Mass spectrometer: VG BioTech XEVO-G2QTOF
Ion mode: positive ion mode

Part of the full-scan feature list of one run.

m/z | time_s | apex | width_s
169.977 | 381 | 3.5e2 | 2
159.967 | 381 | 3.7e2 | 2
199.991 | 382 | 3.8e2 | 2
171.997 | 382 | 3.1e2 | 2
171.151 | 382 | 3.4e2 | 2
137.989 | 382 | 2.8e2 | 2
111.520 | 382 | 2.8e2 | 1
128.951 | 382 | 4.6e2 | 3
199.986 | 383 | 4.4e2 | 1
113.964 | 383 | 4.1e2 | 3
156.968 | 384 | 3.1e2 | 2
176.972 | 384 | 2.7e2 | 1
111.523 | 384 | 2.8e2 | 1
182.985 | 385 | 5.4e2 | 8
154.990 | 385 | 4.0e2 | 3
169.976 | 385 | 2.9e2 | 2
169.979 | 386 | 4.3e2 | 2
199.989 | 386 | 3.7e2 | 3
171.151 | 386 | 2.8e2 | 2
110.521 | 386 | 3.3e2 | 1
159.965 | 387 | 3.0e2 | 1
171.993 | 387 | 3.8e2 | 4
111.522 | 387 | 2.8e2 | 2
182.983 | 387 | 4.9e2 | 1
184.985 | 387 | 5.4e2 | 2
111.522 | 387 | 3.2e2 | 2
169.976 | 387 | 3.2e2 | 1
156.967 | 387 | 3.0e2 | 3
112.518 | 388 | 3.2e2 | 1
169.979 | 389 | 3.2e2 | 3
158.002 | 389 | 4.7e2 | 3
154.992 | 389 | 4.2e2 | 2
128.952 | 389 | 4.9e2 | 1
184.985 | 389 | 2.8e2 | 1
171.995 | 390 | 3.9e2 | 2
113.964 | 390 | 3.7e2 | 1
110.521 | 390 | 3.2e2 | 1
137.987 | 390 | 2.9e2 | 1
182.989 | 390 | 3.2e2 | 1
159.964 | 390 | 2.8e2 | 2
199.989 | 391 | 4.8e2 | 3
171.991 | 391 | 3.5e2 | 3
158.007 | 391 | 3.7e2 | 1
137.987 | 391 | 2.8e2 | 1
169.976 | 391 | 3.4e2 | 2
111.523 | 391 | 3.3e2 | 3
182.987 | 392 | 4.9e2 | 1
154.993 | 392 | 3.2e2 | 1
128.951 | 393 | 4.8e2 | 6
130.008 | 393 | 2.9e2 | 3
139.988 | 393 | 2.8e2 | 1
109.024 | 393 | 3.0e2 | 1
199.991 | 393 | 4.3e2 | 1
171.993 | 393 | 2.7e2 | 1
112.519 | 394 | 2.8e2 | 1
199.987 | 394 | 4.8e2 | 1
154.991 | 394 | 4.0e2 | 1
204.967 | 394 | 3.2e2 | 1
176.972 | 395 | 2.7e2 | 1
199.990 | 395 | 2.9e2 | 1
184.987 | 395 | 4.6e2 | 4
169.977 | 395 | 3.8e2 | 1
113.964 | 395 | 3.7e2 | 1
159.965 | 395 | 2.8e2 | 1
139.989 | 396 | 2.9e2 | 1
182.986 | 396 | 6.1e2 | 5
158.002 | 396 | 3.8e2 | 3
110.520 | 396 | 3.3e2 | 1
171.994 | 397 | 4.1e2 | 3
156.966 | 397 | 4.6e2 | 1
171.149 | 397 | 3.0e2 | 2
159.966 | 398 | 3.5e2 | 3
169.979 | 398 | 3.1e2 | 2
112.522 | 398 | 2.7e2 | 1
137.988 | 398 | 4.0e2 | 1
184.990 | 398 | 3.0e2 | 1
141.960 | 398 | 4.6e2 | 3
169.975 | 399 | 3.1e2 | 1
111.522 | 399 | 3.0e2 | 2
171.151 | 400 | 2.7e2 | 2
184.985 | 401 | 4.3e2 | 1
182.984 | 401 | 5.7e2 | 3
141.956 | 401 | 4.1e2 | 1
154.991 | 402 | 3.8e2 | 7
111.524 | 402 | 3.2e2 | 1
113.966 | 402 | 2.7e2 | 1
137.986 | 403 | 3.0e2 | 4
137.989 | 403 | 3.4e2 | 2
171.150 | 403 | 3.1e2 | 2
184.987 | 404 | 4.1e2 | 2
110.523 | 404 | 4.0e2 | 1
182.987 | 404 | 4.4e2 | 1
199.988 | 404 | 4.6e2 | 4
169.978 | 404 | 4.1e2 | 1
159.964 | 404 | 3.6e2 | 4
182.984 | 404 | 5.9e2 | 1
130.007 | 405 | 2.8e2 | 3
141.959 | 406 | 5.3e2 | 6
158.005 | 406 | 2.8e2 | 1
113.964 | 406 | 3.8e2 | 1
